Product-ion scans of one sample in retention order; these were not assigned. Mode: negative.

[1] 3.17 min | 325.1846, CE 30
61.9882:7 87.0093:6 183.0118:6 237.2350:6 256.0619:19 264.9905:6 281.2481:8 325.1847:999

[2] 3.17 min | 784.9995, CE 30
61.9883:922 87.9712:801 192.0461:785 218.9868:721 323.7841:674 379.7416:841 612.7529:999

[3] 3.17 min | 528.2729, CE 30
61.9764:30 61.9883:212 64.0912:27 69.9596:30 72.0026:27 111.0825:29 152.9968:69 164.0291:28 171.9912:32 259.2431:134 303.2331:999 305.0108:27 312.1450:35 346.1415:34 356.0529:33 464.2422:28

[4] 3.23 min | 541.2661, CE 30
51.0647:186 112.9865:308 125.0982:237 187.0978:209 199.1709:356 297.2430:999 337.7008:215

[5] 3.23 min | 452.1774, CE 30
61.9883:408 87.0095:28 112.9866:32 120.9613:23 183.9659:20 199.9020:22 210.8615:21 224.0698:113 227.2023:999 230.0497:21 253.2169:41 254.2207:160 255.2240:30 277.0359:27 346.2625:25

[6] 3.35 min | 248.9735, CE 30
112.9867:54 248.9735:999

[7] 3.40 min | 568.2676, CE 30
60.9326:47 60.9448:51 61.9883:104 68.9650:47 102.0768:46 214.0491:65 259.2434:59 266.7061:48 294.0228:45 303.2332:999 342.2739:48 352.8508:48 450.5385:43 503.2686:50

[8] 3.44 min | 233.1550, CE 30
83.0507:18 96.9706:22 100.9269:12 115.9219:9 116.9220:8 164.9579:7 186.9473:9 233.1551:999

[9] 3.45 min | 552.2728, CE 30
61.9883:337 62.0067:134 68.9045:999 68.9066:578 86.0800:140 140.0133:162 196.0154:145 242.0436:166 278.9061:146 308.2708:131 340.7941:147 440.1006:147 508.2103:132 524.3696:149

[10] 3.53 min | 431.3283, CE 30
61.9882:63 68.9957:16 69.0572:111 87.0094:64 97.0669:21 112.9867:112 145.0992:635 174.9573:14 233.8813:13 253.3182:13 317.2102:18 415.1902:14 431.3285:999

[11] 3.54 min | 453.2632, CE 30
60.9905:81 61.9883:999 78.9038:84 94.0643:102 112.9867:502 246.1556:89 265.3025:101 334.3201:86 428.1501:104

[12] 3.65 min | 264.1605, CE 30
61.9882:15 69.4537:21 97.2623:10 112.9867:20 264.1606:999

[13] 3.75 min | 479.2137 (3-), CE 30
161.5175:398 201.6412:392 254.2211:999 401.0149:542 472.4135:397 850.8956:455 877.4384:481 988.2784:510 1001.0269:472 1146.4182:608 1344.8688:495

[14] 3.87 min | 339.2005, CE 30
61.9882:15 69.0076:18 69.0097:21 112.9866:5 254.9860:5 298.9937:6 339.2003:999

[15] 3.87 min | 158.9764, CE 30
57.0344:144 59.0137:24 97.0669:400 101.0254:106 102.9898:49 115.0775:82 115.9218:999 116.9219:47 116.9296:29 130.9846:199

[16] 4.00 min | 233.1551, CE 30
83.0508:20 96.9706:19 100.9269:11 116.9218:13 164.9580:7 233.1550:999

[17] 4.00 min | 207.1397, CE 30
61.9882:18 78.9595:9 92.9966:10 103.9214:13 118.9941:84 123.9473:11 139.0023:14 160.9412:15 160.9484:35 162.9838:459 163.0047:79 163.0773:10 166.9935:19 186.9997:32 207.1396:999

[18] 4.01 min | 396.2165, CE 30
61.9882:999 111.8843:21 112.9872:24 145.0996:21 159.1151:25 229.9362:25

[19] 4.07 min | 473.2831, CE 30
52.5878:14 52.5892:51 69.0981:23 87.0093:7 97.2627:17 473.2830:999

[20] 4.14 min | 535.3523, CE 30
61.9881:244 63.8853:31 63.9612:25 78.9594:61 86.8960:28 87.0094:46 91.0202:32 112.9865:35 129.0569:29 160.8506:26 168.0440:310 246.9859:27 249.1230:28 250.2454:28 317.9044:36 322.7559:32 338.9878:32 349.4229:30 475.3309:999

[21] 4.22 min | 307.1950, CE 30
59.0136:6 61.9883:23 69.0136:7 69.0156:22 87.0092:5 96.9611:124 102.9578:11 266.9867:16 307.1951:999

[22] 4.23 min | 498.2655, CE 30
61.9883:999 76.9062:106 91.1234:92 97.0668:160 116.9296:195 119.1046:102 152.9970:102 161.1585:96 184.9055:112 299.0959:195 353.3846:103 484.1626:130

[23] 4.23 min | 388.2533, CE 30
57.0343:5 59.0136:6 61.9882:19 87.0093:19 97.0670:6 174.9567:8 388.2533:999

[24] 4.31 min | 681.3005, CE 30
50.0437:242 56.0110:225 61.9882:999 78.9593:347 98.1226:244 135.9571:247 184.1694:238 219.8760:240 653.3018:451 674.3077:310

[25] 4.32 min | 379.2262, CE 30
61.9882:523 68.9377:589 68.9398:582 73.0296:104 89.0710:78 168.0006:84 174.9570:999 175.9675:87 197.9873:392 207.2228:97 286.1602:106 299.1511:82

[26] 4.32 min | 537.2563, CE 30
61.9882:999 64.9155:486 68.9208:388 87.0093:498 105.0703:473 109.9754:404 263.0067:388 282.8464:447 339.2036:424

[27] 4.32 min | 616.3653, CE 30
61.9881:190 84.9361:135 95.1170:162 106.8947:142 106.9198:146 146.1915:126 264.2588:135 331.2645:999 338.8893:134 363.3799:150 412.0127:154 481.8448:148

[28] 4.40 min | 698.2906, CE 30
61.9882:999 68.8927:135

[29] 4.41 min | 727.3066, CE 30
87.9159:896 138.9665:818 149.8642:795 185.1270:963 369.2929:849 545.9565:999 556.8153:870

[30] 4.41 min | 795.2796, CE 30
58.9923:111 69.0604:96 113.8568:132 115.9217:999 158.9766:259 176.8407:122 192.8688:105 344.1104:108 497.2828:112 548.1970:117 672.9769:140 721.5418:124 721.6070:135

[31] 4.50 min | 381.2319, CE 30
51.9147:9 53.0244:10 61.9882:55 96.0956:12 96.9611:45 97.9467:11 151.0848:10 228.9909:10 314.0768:11 374.9920:10 381.2320:999

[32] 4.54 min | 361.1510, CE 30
61.9882:428 87.0095:764 96.9531:186 99.0463:999 112.9868:249 173.9566:193 313.7190:203

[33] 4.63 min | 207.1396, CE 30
61.9882:62 87.0094:16 87.9261:13 92.9965:11 103.9213:36 118.9940:108 123.9475:20 139.0023:16 142.9936:11 143.0137:12 146.9889:10 160.9416:11 160.9483:41 162.9838:430 163.0050:79 163.9868:9 166.9934:36 186.9997:42 207.1396:999

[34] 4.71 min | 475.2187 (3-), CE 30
98.5711:215 99.0461:226 100.0410:208 112.9866:999 117.8265:201 123.8907:197 145.0518:281 150.6911:224 159.8506:221 167.0142:201 188.2655:209 201.3254:230 202.5162:214 224.5408:203 241.5896:206 325.9971:229 420.3253:236 449.5865:222 467.4933:232 471.8983:241 577.1442:232 588.9269:239 872.6721:219 882.4368:212 914.8856:242 1146.5750:235 1235.8090:329 1305.3035:263

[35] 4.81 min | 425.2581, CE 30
61.9882:84 69.0277:103 69.0298:64 96.9610:54 112.9866:34 179.1070:14 209.2399:15 253.2178:21 425.2585:999

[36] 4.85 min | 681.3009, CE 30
69.1014:769 90.8662:856 108.9827:809 146.0239:800 166.0034:820 189.8557:804 191.1261:958 247.7988:865 266.7131:803 475.0364:889 524.1601:900 649.9196:999 657.8535:777

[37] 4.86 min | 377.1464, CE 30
51.9472:240 61.9883:999 87.0094:451 93.0983:266 97.0668:248 111.1431:229 178.9579:260 202.9296:273 295.2993:262 309.8663:278

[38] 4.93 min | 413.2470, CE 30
112.9867:999 153.0047:506 260.1352:533 262.2346:524 400.2139:438 400.7590:563 406.0487:427

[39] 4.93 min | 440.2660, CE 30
61.9882:999 110.8780:41 112.9864:67 183.0638:49 200.0615:46 200.9905:47 235.7665:48 281.9398:52 334.0854:49

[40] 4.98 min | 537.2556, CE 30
57.0344:119 61.9882:175 68.9373:394 68.9393:999 104.0683:101 125.0290:119 202.2094:125 232.1731:108 255.2331:137 260.8051:100 304.1017:124 348.7370:103 348.7600:117 379.8712:100 422.3823:136 439.0085:123

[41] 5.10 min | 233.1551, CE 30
83.0508:15 96.9705:26 100.9269:8 112.9866:6 116.9219:9 164.9581:9 186.9472:7 233.1550:999

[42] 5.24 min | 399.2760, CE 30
61.9882:239 87.9528:209 112.9866:999 119.8961:251 167.1354:224 188.8850:238 208.1432:206 222.2825:233 285.8922:254 369.7332:223

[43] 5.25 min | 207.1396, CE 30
61.9882:36 97.1205:7 103.0010:8 103.9212:32 118.9940:102 123.9476:8 139.0021:29 142.9936:14 143.0136:10 160.9410:10 160.9484:12 162.9838:363 163.0044:73 163.0773:8 163.9873:11 166.9933:17 186.9997:35 207.1396:999

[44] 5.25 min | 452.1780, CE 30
61.9882:532 80.9422:21 112.9866:29 142.0348:21 196.0384:100 255.2333:999 256.2367:21 306.0902:29 448.5446:20

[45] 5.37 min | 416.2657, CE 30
61.9883:999 67.0136:140 68.9958:149 112.9865:320 179.0785:136 223.9607:130 259.7178:149 260.2047:153 345.7724:150 403.0775:149

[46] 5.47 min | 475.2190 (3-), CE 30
105.3788:74 112.9865:128 113.5948:77 147.0000:75 155.4225:74 178.1306:77 216.6660:79 231.9748:81 253.2179:999 259.7256:80 334.8547:80 472.8276:82 612.2716:79 652.9042:76 780.6686:86 829.3879:84 1217.5924:85 1220.1123:115

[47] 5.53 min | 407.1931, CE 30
57.0293:87 61.9883:999 87.0094:192 92.9729:98 97.0668:115 99.0464:175 102.8491:84 214.1978:104 261.1566:99 264.1372:109 305.7596:96 313.9129:99

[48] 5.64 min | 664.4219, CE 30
50.9305:41 61.9882:180 85.0149:34 89.8873:40 94.9946:37 125.0982:999 125.8663:38 157.8388:38 176.8614:37 187.0978:41 201.1140:719 210.9476:37 255.2333:746 269.2994:38 350.9021:37 350.9840:36 415.6739:43 490.3166:41 523.8265:52 580.1276:39 614.0933:40 639.4362:43

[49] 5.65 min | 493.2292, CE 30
61.9882:568 63.8921:110 69.0287:999 84.0878:73 87.0093:102 114.1168:85 139.9404:84 145.0516:96 249.0516:83 251.2334:94 257.1366:97 258.1862:91 274.0697:83 463.6640:96

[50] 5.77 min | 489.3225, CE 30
52.0724:285 77.9770:259 79.9345:234 84.0581:260 85.0720:261 88.9957:245 104.8749:275 112.9867:999 127.8360:270 162.8790:276 183.9913:265 342.0788:285 401.4099:270 432.9541:295

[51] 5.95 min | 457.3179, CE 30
54.9174:31 61.9882:50 68.9957:44 85.0218:35 87.0094:46 98.0650:35 99.0574:30 105.9729:33 111.0826:999 112.9867:132 173.0826:492 227.2023:854 229.1082:198 247.1188:178 255.1046:42 305.7503:34 367.0103:34 453.1031:38

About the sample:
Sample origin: Homo sapiens
Instrument: Thermo Q Exactive Orbitrap
Material: pancreatic cancer cells
Strain: MiaPaCa-2
Extract: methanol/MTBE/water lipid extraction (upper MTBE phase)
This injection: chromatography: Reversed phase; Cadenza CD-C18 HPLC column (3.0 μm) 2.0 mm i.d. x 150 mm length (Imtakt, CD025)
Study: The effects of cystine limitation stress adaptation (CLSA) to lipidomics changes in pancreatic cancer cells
